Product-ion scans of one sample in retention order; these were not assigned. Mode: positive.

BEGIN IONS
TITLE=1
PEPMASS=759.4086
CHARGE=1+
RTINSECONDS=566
401.2083 100
245.0935 19
701.3555 16
241.0624 9
189.0300 5
371.1909 4
301.1591 3
300.0663 2
345.1445 2
697.9895 2
688.5295 2
270.7899 2
179.8190 2
250.2063 2
110.1464 2
END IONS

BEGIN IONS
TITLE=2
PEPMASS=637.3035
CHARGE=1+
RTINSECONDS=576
581.1984 100
393.0381 66
337.0112 24
525.1173 23
469.0692 18
413.1030 10
449.1768 7
307.0048 6
363.2060 4
END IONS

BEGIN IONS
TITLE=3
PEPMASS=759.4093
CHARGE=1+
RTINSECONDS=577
401.2083 100
295.1943 25
429.2513 23
245.0936 17
701.3607 13
241.0622 11
313.2051 9
369.2308 7
371.1958 5
189.0309 3
301.1554 3
315.1357 2
348.8655 2
228.9642 1
652.7825 1
706.5848 1
306.2052 1
274.9051 1
331.2191 1
END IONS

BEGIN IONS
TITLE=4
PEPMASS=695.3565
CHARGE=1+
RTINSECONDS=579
677.2556 100
637.3323 64
621.3254 55
620.6207 50
610.1512 46
365.1378 42
678.3500 42
457.1577 40
611.1602 22
632.2849 20
665.4806 18
565.3100 17
635.5492 16
651.2648 15
393.3484 14
649.3535 14
647.4470 14
559.0525 13
607.4565 11
591.1865 11
668.6486 11
385.3874 9
END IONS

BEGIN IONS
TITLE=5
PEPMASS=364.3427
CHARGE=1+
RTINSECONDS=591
272.2513 100
290.2647 78
346.2915 64
271.2637 24
345.3216 22
254.2372 18
253.2133 6
270.2734 3
344.2398 2
273.0591 1
121.0628 1
END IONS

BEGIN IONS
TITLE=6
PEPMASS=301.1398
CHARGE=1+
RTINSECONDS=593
240.1584 100
283.2147 18
245.0450 10
165.0130 5
255.1582 5
284.1855 4
241.1063 2
227.2238 2
155.0935 2
170.9691 2
265.1657 2
122.9765 2
253.1543 2
242.2329 2
273.3063 2
212.8891 2
149.1802 2
211.1976 1
203.1341 1
190.9290 1
165.8935 1
257.1617 1
END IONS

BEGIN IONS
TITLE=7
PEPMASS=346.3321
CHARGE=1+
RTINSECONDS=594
272.2025 100
254.2218 36
290.1939 20
271.2020 18
120.9919 9
328.2611 8
135.0302 8
97.1205 5
136.0423 5
149.0254 4
172.1626 4
139.1108 3
81.0371 3
98.0743 3
125.0651 3
137.1369 3
109.0883 3
252.2274 3
327.2019 3
123.0919 3
158.0950 3
111.0582 3
END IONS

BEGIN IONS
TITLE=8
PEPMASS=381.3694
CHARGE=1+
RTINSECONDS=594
123.1163 100
363.3291 87
322.8167 81
151.1487 80
95.0850 70
109.1009 68
372.4374 65
321.1619 55
138.8651 54
226.2040 49
134.0122 47
337.7441 47
157.1339 47
112.8759 46
331.8310 46
323.1524 44
112.1113 43
END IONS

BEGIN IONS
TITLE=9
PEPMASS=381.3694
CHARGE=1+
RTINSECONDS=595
363.2527 100
321.1418 20
364.2605 19
345.2375 13
325.1267 9
335.2885 9
323.2793 8
346.4112 6
293.2989 6
123.0806 5
267.2726 4
193.0508 4
197.1242 4
137.0787 4
279.2811 3
151.1265 3
338.7071 3
125.0251 3
209.1579 3
194.9678 3
299.0772 3
109.0562 3
END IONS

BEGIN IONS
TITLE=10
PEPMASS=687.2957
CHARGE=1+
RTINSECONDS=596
631.2346 100
575.1724 73
387.1487 63
687.2974 25
331.0859 20
198.9923 18
519.1100 13
239.0468 2
147.1169 2
245.0940 2
275.0235 2
189.1640 1
END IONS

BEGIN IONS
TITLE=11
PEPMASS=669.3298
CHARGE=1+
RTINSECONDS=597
369.1824 100
613.2681 93
669.3309 58
557.2058 47
313.1198 25
181.0261 14
283.1092 9
245.0937 6
383.1977 4
501.1440 3
227.0469 3
339.1721 3
353.1879 3
195.0419 2
189.0311 2
327.1367 1
231.0781 1
239.0463 1
297.1258 1
175.0153 1
257.0570 1
END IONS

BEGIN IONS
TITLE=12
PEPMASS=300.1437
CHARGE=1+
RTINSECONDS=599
283.2656 100
282.3079 96
265.2383 18
168.9597 17
240.2039 11
229.0551 11
165.0276 11
237.1290 10
210.0194 10
242.1497 9
197.1354 7
111.0398 6
212.0640 6
70.0672 6
207.1699 5
254.3005 4
160.1994 4
194.1664 4
98.0780 3
215.0457 3
140.1185 3
90.0433 3
END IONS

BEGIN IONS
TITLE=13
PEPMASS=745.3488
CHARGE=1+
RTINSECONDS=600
687.3557 100
727.5167 85
728.5459 40
445.1518 35
401.2269 18
347.1431 10
689.2531 6
313.3296 4
685.4059 3
403.2010 3
669.4461 3
353.2948 3
357.3424 2
703.2030 2
503.3728 2
175.0378 2
397.1897 2
640.5654 2
441.3091 2
371.1339 2
639.4872 1
647.3060 1
END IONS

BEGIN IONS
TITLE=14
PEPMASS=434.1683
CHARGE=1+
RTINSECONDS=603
385.1460 100
237.0836 29
416.9990 26
311.0949 1
END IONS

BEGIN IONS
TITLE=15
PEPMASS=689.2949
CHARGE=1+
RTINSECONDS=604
633.2327 100
577.1703 74
389.1457 55
689.2961 27
333.0829 19
200.9889 15
521.1067 12
632.2373 10
576.1752 8
388.1520 8
387.1483 5
198.9920 4
331.0854 3
239.0471 3
332.0897 2
147.1169 2
245.0932 2
575.1747 2
520.1155 2
277.0190 1
199.9950 1
189.1638 1
END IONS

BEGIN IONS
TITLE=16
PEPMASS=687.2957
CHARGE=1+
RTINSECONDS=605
631.2341 100
575.1719 70
387.1484 61
687.2971 25
331.0856 20
198.9921 17
519.1096 13
239.0468 2
147.1165 2
245.0934 2
275.0227 1
189.1637 1
END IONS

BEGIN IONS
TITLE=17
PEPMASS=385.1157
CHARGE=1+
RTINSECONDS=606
163.0604 100
281.0510 25
181.0709 18
299.0614 16
149.0448 10
237.0793 5
297.0457 4
385.1174 3
146.0924 3
147.0655 2
167.0551 1
133.0496 1
END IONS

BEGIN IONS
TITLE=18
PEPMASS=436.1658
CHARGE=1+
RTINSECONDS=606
239.0755 100
237.0792 81
238.0798 27
163.0605 17
165.0575 7
387.1111 3
283.0484 3
359.8863 3
311.8687 3
181.0708 2
132.0988 2
375.0222 2
415.0902 2
158.9713 2
97.9177 2
END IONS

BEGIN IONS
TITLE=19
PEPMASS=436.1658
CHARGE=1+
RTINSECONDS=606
387.0942 100
418.9656 31
239.1252 14
237.0638 12
386.3304 5
238.1104 4
417.6537 2
END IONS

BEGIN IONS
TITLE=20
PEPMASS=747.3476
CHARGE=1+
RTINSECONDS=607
689.2715 100
729.6126 29
688.3627 21
730.6136 15
447.1835 11
402.1818 10
716.9654 10
446.2874 7
401.2521 7
613.0418 6
512.3507 6
400.3267 6
687.4612 5
739.1344 5
456.2781 4
649.1776 4
355.8161 4
663.0346 4
547.4868 4
711.0291 4
662.0782 4
465.3809 3
END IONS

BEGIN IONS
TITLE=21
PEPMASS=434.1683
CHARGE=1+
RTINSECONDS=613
385.0654 100
237.0721 30
417.1730 21
416.4131 8
415.4300 3
374.4539 1
348.9613 1
321.0794 1
END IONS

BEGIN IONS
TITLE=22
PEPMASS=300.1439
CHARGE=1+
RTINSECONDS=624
283.1289 100
282.1694 83
258.2584 59
214.8241 20
254.2871 17
255.1375 13
168.0452 11
81.1071 9
190.1007 9
138.9789 9
123.0987 8
227.1628 7
114.0792 6
241.0003 6
264.1023 6
253.2090 6
186.8971 5
223.7699 5
143.0863 5
224.9532 4
195.0158 4
209.0404 4
END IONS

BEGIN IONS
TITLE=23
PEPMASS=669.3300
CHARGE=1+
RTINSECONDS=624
613.2677 100
369.1822 99
557.2056 53
669.3306 47
313.1196 28
181.0260 16
283.1091 10
245.0935 7
195.0416 4
383.1979 3
339.1721 3
189.0311 3
501.1422 3
353.1867 3
227.0463 2
328.8345 2
231.0783 1
297.1241 1
241.0618 1
327.1345 1
257.0573 1
175.0147 1
END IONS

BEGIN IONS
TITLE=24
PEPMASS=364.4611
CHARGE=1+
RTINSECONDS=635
304.3191 100
272.3260 69
307.3661 68
251.2596 68
348.3713 56
319.7932 54
354.8510 50
284.9986 49
323.2578 46
305.2819 45
203.1973 41
253.2080 41
184.9967 39
109.1212 36
235.2958 34
270.2679 32
277.2589 30
321.2388 26
291.0687 24
290.2372 23
167.1488 20
336.2616 18
END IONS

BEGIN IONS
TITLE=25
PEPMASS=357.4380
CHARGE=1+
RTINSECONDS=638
357.4390 100
357.1469 21
356.4330 11
357.3089 1
END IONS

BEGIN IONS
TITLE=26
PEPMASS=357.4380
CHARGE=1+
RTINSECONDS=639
339.2405 100
265.1904 48
209.0872 47
283.1450 46
297.2039 40
317.1144 25
296.3428 24
227.0976 24
179.0359 24
299.2112 22
183.0735 20
311.0467 20
343.1011 19
223.2118 17
321.3040 17
285.2326 17
END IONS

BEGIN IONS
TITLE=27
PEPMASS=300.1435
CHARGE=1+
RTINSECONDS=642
283.2649 100
282.2385 30
240.2238 14
226.2476 13
210.0622 12
244.1623 9
211.1317 9
212.1966 9
258.2172 8
253.8355 8
242.8680 7
265.1811 7
156.0660 6
175.1847 5
105.9282 5
148.9384 4
272.2444 4
241.0822 3
123.0457 3
167.9928 3
138.0653 3
193.9346 2
END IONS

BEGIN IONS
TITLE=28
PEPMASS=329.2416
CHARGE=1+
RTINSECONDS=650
311.2540 100
312.3008 32
268.2463 29
255.1408 26
253.0014 14
310.2722 12
137.1223 10
197.0280 9
269.2375 9
283.2416 8
251.0362 6
285.1188 6
183.1019 6
239.2607 5
165.1946 4
186.0984 4
254.1944 4
181.0399 3
187.1495 3
208.9551 2
95.0445 2
175.2025 2
END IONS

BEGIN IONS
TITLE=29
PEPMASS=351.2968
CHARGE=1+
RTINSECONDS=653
276.2831 100
333.2385 15
219.1320 14
171.0854 13
172.0922 13
218.1276 12
144.0905 3
305.2651 3
291.0835 3
334.3359 2
277.3028 1
237.2239 1
223.1897 1
293.2609 1
292.1786 1
193.2432 1
151.1032 1
137.1398 1
END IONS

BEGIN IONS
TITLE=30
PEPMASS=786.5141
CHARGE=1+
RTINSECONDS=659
786.5047 100
768.6852 87
701.0571 84
705.4224 79
728.3351 66
743.3615 61
729.5743 56
466.7154 52
702.0860 41
767.7267 41
750.7816 31
730.3983 31
769.4935 30
754.4034 28
689.0126 20
533.2803 20
502.1241 20
731.3864 20
467.8718 18
686.7756 15
350.1293 15
726.9020 15
END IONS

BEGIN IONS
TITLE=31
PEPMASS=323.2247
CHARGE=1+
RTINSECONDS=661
305.2711 100
263.1710 30
287.1727 20
209.1438 19
306.3023 19
265.1976 14
262.2918 13
235.1964 13
237.2999 11
281.0478 10
122.9632 8
191.2034 8
245.0870 8
137.0965 7
209.9595 7
280.1059 7
223.1632 7
261.2413 6
249.2332 6
178.9709 6
139.1625 6
151.1558 6
END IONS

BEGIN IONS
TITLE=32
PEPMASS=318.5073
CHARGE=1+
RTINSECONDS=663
111.1000 100
95.0867 92
143.0800 24
159.1725 17
137.0751 8
287.6931 6
297.6962 6
142.0861 5
236.1592 5
124.0505 4
150.1255 4
138.1037 3
END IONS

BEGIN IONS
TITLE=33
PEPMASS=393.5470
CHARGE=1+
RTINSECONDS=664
93.0067 100
375.3279 42
357.3740 8
94.0694 7
376.3107 6
335.0731 3
318.2540 2
151.1428 2
347.2792 2
280.1357 2
279.2203 2
331.0888 2
301.3646 2
263.1190 2
334.2295 2
281.1067 2
149.9621 2
362.3016 2
308.9444 1
305.2738 1
149.0123 1
351.3594 1
END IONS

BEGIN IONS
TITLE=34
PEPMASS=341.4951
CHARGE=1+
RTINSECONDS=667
285.2310 100
323.1621 79
209.0909 67
123.0575 53
267.2059 42
241.0821 41
95.0540 38
193.1673 38
299.1097 35
281.1595 30
111.0657 28
222.9112 28
326.0482 25
205.0074 22
214.0495 22
256.2211 21
88.9901 21
182.7800 21
237.0902 20
251.1197 20
273.1642 19
179.1547 18
END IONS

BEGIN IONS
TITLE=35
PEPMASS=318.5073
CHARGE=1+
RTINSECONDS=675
111.0920 100
95.0698 75
126.9907 35
108.0598 18
301.1787 17
276.1315 15
112.1250 15
232.9694 13
94.0955 12
95.9925 11
128.0079 10
159.1457 9
316.8177 9
126.1218 8
182.2170 8
257.1407 8
265.2743 7
174.1436 6
175.1551 6
169.0338 6
108.9838 6
197.1936 5
END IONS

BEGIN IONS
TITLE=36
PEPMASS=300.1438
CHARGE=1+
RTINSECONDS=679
283.0952 100
282.1696 52
240.1595 37
253.0656 19
212.2473 16
168.0573 15
247.1972 14
199.2090 13
241.0558 12
256.1526 12
132.0225 12
123.1372 10
237.1790 10
265.3235 10
109.0031 9
236.1404 9
163.1270 9
225.2810 9
99.0916 9
245.1242 9
186.8512 8
164.8572 8
END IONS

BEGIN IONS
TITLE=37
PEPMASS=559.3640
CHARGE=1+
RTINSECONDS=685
503.2128 100
184.1025 4
311.8490 4
248.7228 4
131.0402 4
422.0021 4
268.2415 4
END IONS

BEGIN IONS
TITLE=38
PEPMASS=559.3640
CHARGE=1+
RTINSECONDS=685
503.1906 100
541.4169 27
501.1598 10
550.4785 9
542.3152 9
499.1450 9
474.3526 8
523.4053 7
371.0624 3
540.6877 3
443.1457 3
504.2650 3
195.1057 3
429.4255 3
193.0575 3
496.3049 2
417.6810 2
483.4980 2
333.3803 2
524.3880 2
473.5597 2
545.5927 2
END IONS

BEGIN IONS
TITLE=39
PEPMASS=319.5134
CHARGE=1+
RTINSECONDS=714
301.2397 100
278.8728 28
150.9908 22
191.0259 21
95.0997 20
123.0675 18
302.2082 17
111.1377 16
249.2305 16
109.1400 15
137.1195 14
263.2987 12
261.3065 11
277.2139 11
175.1432 11
258.9510 10
245.1774 10
81.1146 10
189.0649 9
149.1475 9
296.9565 8
163.0829 8
END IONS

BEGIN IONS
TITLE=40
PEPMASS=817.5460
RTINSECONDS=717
632.2674 100
576.2230 93
688.3698 13
219.1463 9
687.5706 3
630.8677 3
800.5687 3
574.6329 2
614.3071 1
538.3007 1
217.2278 1
END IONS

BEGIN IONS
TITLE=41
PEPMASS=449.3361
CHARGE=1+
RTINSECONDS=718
431.2669 100
389.3169 24
432.3560 17
364.9131 13
393.2219 11
413.2918 10
347.2543 9
387.0009 7
317.1653 7
403.2770 7
207.0346 6
405.6518 6
369.1214 6
392.2032 6
391.2426 6
361.2136 5
321.1947 5
363.9083 5
335.1998 5
223.0269 5
123.0663 4
367.0347 4
END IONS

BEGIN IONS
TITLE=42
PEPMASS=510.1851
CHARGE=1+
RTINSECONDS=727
237.0793 100
239.0757 73
238.0795 34
313.0948 3
311.0966 1
461.1384 1
312.1030 1
357.0663 1
163.0604 1
END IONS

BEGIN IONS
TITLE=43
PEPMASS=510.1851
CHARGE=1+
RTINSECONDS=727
461.1291 100
237.1109 17
239.0700 15
460.3486 7
238.0886 7
313.1402 2
311.2041 1
459.3779 1
493.4337 1
END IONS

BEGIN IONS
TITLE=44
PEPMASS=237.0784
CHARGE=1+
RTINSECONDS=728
219.1174 100
104.1151 47
179.0324 30
201.2342 25
109.1475 15
158.9954 12
191.1673 12
208.9409 10
121.0937 7
163.0557 5
219.9479 5
123.1215 5
161.8432 5
105.1006 4
131.1632 4
151.1617 4
171.1813 3
181.0882 3
163.9868 3
115.1474 3
113.1024 2
139.1052 2
END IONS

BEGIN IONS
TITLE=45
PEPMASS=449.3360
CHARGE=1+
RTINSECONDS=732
328.8338 100
109.1019 18
226.8883 15
431.3474 15
205.8905 12
220.0817 12
430.7838 12
135.1160 12
146.1158 11
423.0400 11
251.2933 11
106.0172 9
END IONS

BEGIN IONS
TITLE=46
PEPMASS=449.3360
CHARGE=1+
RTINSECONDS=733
431.2841 100
389.2812 20
440.2684 18
363.7922 16
391.3122 14
432.3398 14
413.2688 13
361.3285 10
386.8560 10
417.4645 9
393.1571 9
441.2408 9
406.3185 6
123.1440 6
414.2459 6
371.3107 6
369.3048 6
151.0210 5
439.4842 5
349.3289 5
403.2394 5
223.1117 5
END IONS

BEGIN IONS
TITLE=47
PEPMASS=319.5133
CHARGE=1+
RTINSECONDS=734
301.2127 100
278.8895 97
302.2337 45
191.1380 40
273.3014 23
123.0963 22
287.0420 17
109.0881 16
303.1089 15
108.0771 15
297.0723 15
261.2439 13
277.0125 12
291.2795 12
285.1296 11
150.9878 11
193.1639 11
179.1316 11
192.1021 11
259.2524 11
111.1500 11
163.1615 11
END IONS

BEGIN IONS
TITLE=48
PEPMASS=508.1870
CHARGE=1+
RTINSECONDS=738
459.0623 100
236.9748 47
490.3626 12
491.3150 7
489.4316 7
448.1702 4
458.1503 4
311.0345 4
283.0690 3
372.2631 2
444.1933 2
472.4251 2
423.0685 2
471.4475 2
420.2629 2
448.9702 2
499.8031 1
447.1949 1
445.5207 1
462.4128 1
386.9295 1
414.9474 1
END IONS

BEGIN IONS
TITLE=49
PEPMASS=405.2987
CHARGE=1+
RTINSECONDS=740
247.0384 100
99.0675 86
141.1454 77
289.0941 58
148.9818 45
307.1969 40
265.1793 38
387.2607 26
127.1027 23
113.0626 19
275.3174 17
261.1897 16
405.3038 9
274.7028 8
279.1786 6
345.3011 5
293.2167 4
347.3413 3
287.1022 3
319.9975 3
397.3273 2
388.2905 2
END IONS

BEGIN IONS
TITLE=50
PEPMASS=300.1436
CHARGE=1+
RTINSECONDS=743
244.1216 100
283.1790 92
218.1366 42
282.1009 29
217.0777 29
268.1058 11
255.2307 10
165.9800 9
123.1008 9
97.9772 7
254.1737 6
226.1194 5
213.1140 5
236.0607 5
186.0046 4
100.9198 4
72.9937 4
167.0190 4
244.7943 4
234.8334 3
150.1099 3
272.2643 3
END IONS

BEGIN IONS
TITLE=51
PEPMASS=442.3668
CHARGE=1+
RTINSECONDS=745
357.0675 100
425.1623 22
358.1107 21
369.2040 16
313.1589 15
424.1831 14
385.2050 12
368.4147 8
255.1908 6
382.0622 5
312.2238 5
306.0342 5
311.3109 4
384.3699 4
330.1785 4
407.1298 4
387.2154 4
309.3022 3
383.2545 3
141.0145 3
386.2126 2
410.2307 2
END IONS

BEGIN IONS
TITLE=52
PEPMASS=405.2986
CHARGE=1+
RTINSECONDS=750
247.0342 100
288.9982 79
141.0428 68
99.0238 65
148.9771 44
85.0404 30
261.1328 22
275.1149 20
307.1076 18
265.1148 15
113.0424 13
387.3012 12
127.1129 12
388.2557 3
109.0001 3
345.2252 3
289.6823 2
369.2945 2
347.2529 2
293.2239 2
247.7803 2
321.1232 2
END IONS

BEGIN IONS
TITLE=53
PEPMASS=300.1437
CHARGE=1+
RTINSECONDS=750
283.1282 100
282.1585 83
242.0480 53
241.0726 34
272.0904 23
218.1054 22
190.0760 18
280.0070 16
254.1468 16
97.1231 14
250.2682 14
169.0621 13
152.1879 13
270.8531 12
140.1578 12
158.0990 10
128.0299 8
265.2321 8
123.1116 8
240.2433 8
219.1418 8
80.8856 8
END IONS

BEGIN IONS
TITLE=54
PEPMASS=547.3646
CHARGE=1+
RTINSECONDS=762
529.3551 100
530.3670 68
487.3145 31
489.1888 17
528.4342 17
461.9542 15
473.4168 11
515.1911 10
411.2016 9
284.8852 9
538.5168 9
491.1697 8
305.2156 8
504.4656 8
511.2498 8
475.4212 8
484.4240 7
483.3683 7
472.4691 6
512.4153 6
361.2040 6
309.2341 6
END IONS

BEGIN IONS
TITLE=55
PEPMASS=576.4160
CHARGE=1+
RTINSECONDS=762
239.2363 100
357.1479 72
371.1639 54
462.6991 48
448.3200 46
174.8456 46
463.2536 43
107.0490 43
328.8994 40
367.8066 40
233.8793 38
540.8168 38
144.0373 38
356.0589 37
426.1613 35
172.0405 33
END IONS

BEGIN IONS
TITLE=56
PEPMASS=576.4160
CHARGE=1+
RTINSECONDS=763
558.3159 100
559.3337 78
557.4361 57
489.2578 55
491.0955 48
516.4323 42
513.1548 38
383.1613 25
518.3296 22
491.9552 20
355.7875 17
440.9104 17
530.5387 14
515.5441 13
487.3511 13
517.3622 12
519.2894 12
472.7733 12
295.1186 11
532.9067 11
313.0891 11
457.9419 11
END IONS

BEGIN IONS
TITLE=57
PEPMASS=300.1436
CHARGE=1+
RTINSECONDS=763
283.2675 100
282.3119 58
240.0616 35
200.0183 16
108.0974 16
291.3515 15
114.1012 14
211.0622 14
245.0358 11
112.9931 9
198.1187 9
186.8207 8
170.0842 8
263.8020 8
205.1893 8
225.0196 7
139.0218 5
257.9380 5
159.0981 4
78.1026 4
98.0657 4
237.0004 4
END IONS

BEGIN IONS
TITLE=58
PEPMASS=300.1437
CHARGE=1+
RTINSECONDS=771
283.1168 100
282.1736 48
240.0406 15
242.0983 15
258.0495 10
241.1122 8
214.8622 5
264.1870 5
201.0757 5
265.1870 5
101.1023 5
81.0044 5
106.0324 4
268.1414 4
170.1421 4
155.8369 4
245.0832 4
172.9723 3
136.9647 3
178.0304 3
162.9764 3
203.2424 3
END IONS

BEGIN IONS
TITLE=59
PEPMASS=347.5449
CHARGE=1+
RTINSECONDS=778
291.1226 100
329.2776 21
330.2734 15
292.1572 12
261.1684 8
289.1496 8
263.0423 8
284.9663 6
165.1550 6
229.1651 6
286.7691 6
109.1020 6
107.0703 5
151.0914 4
243.1873 4
184.9262 4
168.1506 4
305.1192 3
293.1753 3
320.2509 3
304.3109 3
268.3065 3
END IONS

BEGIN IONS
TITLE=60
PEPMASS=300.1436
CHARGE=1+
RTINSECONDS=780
283.2676 100
282.2012 45
244.7684 25
156.1227 14
227.2008 12
258.2630 10
170.1282 8
225.2456 6
96.9900 6
260.0667 6
176.1463 6
240.1865 5
265.2731 5
255.1004 5
242.2426 4
213.1372 4
167.1421 4
123.0361 4
110.0230 4
281.1613 4
211.1500 4
243.2487 4
END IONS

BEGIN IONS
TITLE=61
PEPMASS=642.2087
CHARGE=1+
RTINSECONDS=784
355.0700 100
237.0795 42
328.8344 29
281.0503 23
299.0567 17
223.0656 17
285.0092 16
198.1679 13
570.4753 13
502.9278 13
290.3188 13
419.1720 12
408.1277 12
497.6731 12
255.2297 12
525.5540 12
267.1882 11
END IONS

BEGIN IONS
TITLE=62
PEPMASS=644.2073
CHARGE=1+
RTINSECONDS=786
595.0494 100
373.0295 44
371.0737 31
626.3375 29
357.1438 23
594.2386 22
446.7926 21
609.1223 21
355.0687 20
627.5242 19
459.3074 14
372.0441 12
223.0757 12
356.0056 10
608.4579 6
579.1860 6
584.2720 5
612.0539 5
445.1640 5
585.6454 4
586.5694 4
559.0626 4
END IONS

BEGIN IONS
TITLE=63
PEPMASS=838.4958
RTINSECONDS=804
601.2836 100
561.2147 86
600.3151 50
805.4285 23
620.2559 21
782.4067 20
382.0955 17
588.2496 15
820.4404 13
764.3424 12
270.1396 10
838.4865 10
370.1678 9
602.2354 8
402.1855 5
792.4647 5
810.4265 5
763.3703 5
544.1891 5
753.1358 4
781.2882 4
241.1694 4
END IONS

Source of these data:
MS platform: LTQ Velos ETD
Run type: pooled QC
Method: lipidomics LC-MS/MS positive mode
Project: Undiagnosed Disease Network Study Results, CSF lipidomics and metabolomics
